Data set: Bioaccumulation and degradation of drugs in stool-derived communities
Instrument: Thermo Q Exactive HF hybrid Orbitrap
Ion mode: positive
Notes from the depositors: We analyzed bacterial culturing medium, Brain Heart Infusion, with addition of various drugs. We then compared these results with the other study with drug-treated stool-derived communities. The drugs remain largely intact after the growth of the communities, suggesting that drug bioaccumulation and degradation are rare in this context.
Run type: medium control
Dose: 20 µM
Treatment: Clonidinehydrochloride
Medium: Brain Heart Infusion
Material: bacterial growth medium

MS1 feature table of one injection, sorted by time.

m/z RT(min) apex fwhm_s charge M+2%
287.889 0.79 1.1e6 7 - -
425.973 0.79 8.8e5 5 - -
238.107 0.79 8.7e5 4 - -
261.145 0.79 8.6e5 6 - -
255.134 0.79 8.5e5 7 - -
358.057 0.79 8.1e5 4 - -
223.988 0.79 7.0e5 22 - -
327.155 0.79 6.9e5 5 - -
109.076 0.79 6.4e5 5 - -
246.134 0.79 5.5e5 4 - -
280.181 0.79 5.3e5 3 - -
305.899 0.79 4.9e5 6 - -
455.287 0.79 4.6e5 2 - -
236.053 0.79 4.5e5 4 - -
319.140 0.79 3.7e5 2 - -
473.117 0.79 3.7e5 5 - -
252.134 0.79 3.7e5 7 - -
330.916 0.79 3.3e5 5 - -
172.956 0.79 3.2e5 11 - -
180.990 0.80 1.9e6 15 - -
168.113 0.80 1.6e6 3 - -
197.092 0.80 1.5e6 3 1 -
186.981 0.80 1.5e6 18 - -
321.069 0.80 1.3e6 4 - -
224.012 0.80 8.5e5 15 - -
234.134 0.80 7.1e5 3 - -
396.213 0.80 6.7e5 4 - -
95.061 0.80 5.9e5 10 - -
110.065 0.81 2.5e6 3 1 -
437.117 0.81 1.5e6 3 1 -
493.266 0.81 1.1e6 4 1 -
211.126 0.81 8.8e5 6 - -
336.190 0.81 8.3e5 5 - -
123.097 0.81 4.9e5 2 - -
226.012 0.81 3.9e5 7 - -
423.104 0.81 1.2e6 4 1 -
89.507 0.81 7.0e5 10 - -
285.144 0.81 4.4e5 8 - -
387.088 0.81 4.0e5 2 - -
307.979 0.81 3.9e5 4 - -
327.134 0.81 3.4e5 6 - -
425.276 0.81 3.2e5 4 - -
344.218 0.82 2.6e6 8 1 -
245.150 0.82 1.9e6 5 1 -
271.165 0.82 1.4e6 6 1 -
194.104 0.82 5.9e5 4 - -
267.132 0.82 5.1e5 5 - -
253.118 0.82 4.1e5 5 - -
353.910 0.82 3.7e5 3 - -
253.153 0.82 3.6e5 7 - -
200.085 0.82 3.6e5 4 - -
270.017 0.82 3.4e5 3 - -
299.033 0.83 1.9e6 5 1 -
183.989 0.83 1.4e6 15 - -
266.165 0.83 1.3e6 6 1 -
129.066 0.83 9.5e5 4 - -
143.082 0.83 6.6e5 6 - -
464.128 0.83 3.8e5 3 - -
152.143 0.83 3.8e5 6 - -
249.006 0.83 3.6e5 3 - -
515.287 0.83 3.5e5 5 - -
274.274 0.83 3.4e5 8 - -
281.186 0.83 3.3e5 9 - -
340.059 0.83 1.1e6 4 - -
277.139 0.83 1.0e6 7 - -
192.077 0.83 6.5e5 5 - -
294.054 0.83 6.0e5 5 - -
153.102 0.83 5.0e5 7 - -
255.170 0.83 4.8e5 8 - -
252.084 0.83 3.9e5 4 - -
175.119 0.83 3.8e5 12 - -
128.107 0.83 3.4e5 10 - -
439.984 0.83 3.2e5 5 - -
115.087 0.84 1.5e6 5 - -
192.069 0.84 1.3e6 6 - -
480.155 0.84 1.1e6 3 1 -
113.035 0.84 8.6e5 4 - -
187.108 0.84 7.1e5 4 - -
88.112 0.85 4.1e6 7 - -
197.111 0.85 2.2e6 6 - -
305.113 0.85 5.0e5 8 - -
241.118 0.85 4.0e5 10 - -
579.142 0.85 3.9e5 3 - -
360.018 0.85 3.6e5 5 - -
118.065 0.86 1.7e6 13 - -
285.017 0.86 1.5e6 4 - -
326.043 0.86 1.1e6 5 - -
466.140 0.86 1.1e6 5 - -
280.037 0.86 8.3e5 4 - -
130.159 0.86 7.8e5 8 - -
254.150 0.86 7.4e5 7 - -
179.079 0.86 5.6e5 3 - -
116.144 0.86 1.4e6 15 - -
239.103 0.86 3.8e5 5 - -
288.192 0.86 3.8e5 6 - -
398.022 0.87 1.3e6 5 - -
263.986 0.87 1.1e6 7 - -
265.983 0.87 1.1e6 6 - -
477.243 0.87 1.0e6 4 1 -
266.090 0.87 7.8e5 5 - -
113.108 0.87 6.0e5 8 - -
337.139 0.87 4.2e5 5 - -
267.980 0.87 4.1e5 7 - -
467.287 0.87 3.4e5 11 - -
99.056 0.88 3.4e6 4 - -
323.080 0.88 1.8e6 7 - -
252.150 0.88 1.5e6 6 - -
328.059 0.88 1.3e6 6 - -
245.095 0.88 1.2e6 3 - -
509.181 0.88 1.1e6 4 1 -
152.071 0.88 1.0e6 10 - -
455.262 0.88 9.0e5 5 - -
141.102 0.88 8.0e5 6 - -
105.070 0.88 7.9e5 7 - -
481.138 0.88 6.9e5 3 - -
284.101 0.88 5.8e5 6 - -
369.086 0.88 5.4e5 6 - -
139.087 0.88 5.2e5 7 - -
525.223 0.88 4.3e5 2 - -
136.062 0.88 4.1e6 6 1 -
257.165 0.88 1.4e6 7 1 -
268.166 0.88 1.3e6 7 1 -
172.097 0.88 1.3e6 9 - -
524.180 0.88 1.1e6 4 1 -
74.523 0.88 9.7e5 6 - -
177.139 0.88 9.7e5 8 - -
209.128 0.88 7.2e5 6 - -
74.525 0.88 6.5e5 6 - -
92.037 0.88 4.6e5 13 - -
324.093 0.88 4.3e5 2 - -
594.142 0.88 3.2e5 2 - -
114.055 0.89 3.3e6 6 - -
233.103 0.89 7.9e5 5 - -
88.112 0.90 4.6e6 2 - -
170.081 0.90 1.9e6 7 1 -
470.261 0.90 1.6e6 4 1 -
539.239 0.90 6.9e5 3 - -
125.107 0.90 5.6e5 9 - -
127.050 0.90 5.6e5 6 - -
223.180 0.90 5.4e5 9 - -
491.259 0.90 5.1e5 5 - -
469.277 0.90 5.1e5 6 - -
171.076 0.90 4.5e5 5 - -
375.067 0.90 4.1e5 4 - -
188.092 0.90 4.1e5 10 - -
179.045 0.90 3.5e5 4 - -
224.103 0.90 3.3e5 5 - -
183.076 0.90 3.6e5 5 - -
183.095 0.91 2.9e6 5 - -
131.082 0.91 1.9e6 5 - -
158.154 0.91 4.7e5 14 - -
379.106 0.92 8.7e5 5 - -
274.119 0.92 6.6e5 6 - -
538.196 0.92 5.4e5 4 - -
277.119 0.92 5.3e5 5 - -
338.080 0.92 2.9e6 5 1 -
238.119 0.92 9.0e5 6 - -
245.092 0.92 7.1e5 3 - -
539.180 0.92 5.0e5 4 - -
487.258 0.92 4.1e5 5 - -
266.052 0.92 4.0e5 4 - -
204.087 0.93 3.7e6 6 1 -
282.120 0.93 2.0e6 6 1 -
238.134 0.93 1.6e6 7 - -
210.114 0.93 1.4e6 4 - -
342.075 0.93 6.0e5 10 - -
209.118 0.93 4.8e5 3 - -
216.077 0.93 4.2e5 5 - -
153.063 0.93 4.1e5 2 - -
160.964 0.93 3.5e5 4 - -
201.991 0.94 1.2e6 4 - -
249.134 0.94 8.7e5 7 - -
242.139 0.94 3.5e5 2 - -
328.177 0.94 6.3e5 5 - -
199.087 0.94 6.1e5 10 - -
294.118 0.95 2.5e6 6 1 -
192.088 0.95 8.0e5 5 - -
163.087 0.95 7.1e5 7 - -
516.164 0.95 5.7e5 2 - -
337.096 0.95 5.3e5 5 - -
175.123 0.95 4.3e5 4 - -
164.071 0.95 4.1e5 5 - -
261.127 0.96 4.2e6 9 - -
204.123 0.96 3.7e6 6 - -
116.071 0.96 3.1e6 7 - -
226.068 0.96 2.1e6 6 - -
226.127 0.96 1.7e6 10 - -
315.064 0.96 1.2e6 4 - -
202.107 0.96 1.1e6 5 - -
215.070 0.96 9.9e5 4 - -
129.066 0.96 9.5e5 5 - -
249.124 0.96 8.6e5 8 - -
501.164 0.96 5.1e5 2 - -
187.079 0.96 5.1e5 6 - -
270.095 0.96 4.9e5 5 - -
173.092 0.96 3.5e5 5 - -
121.076 0.96 3.3e5 2 - -
196.097 0.96 3.3e5 6 - -
182.081 0.96 3.0e6 6 - -
283.109 0.96 7.4e5 12 - -
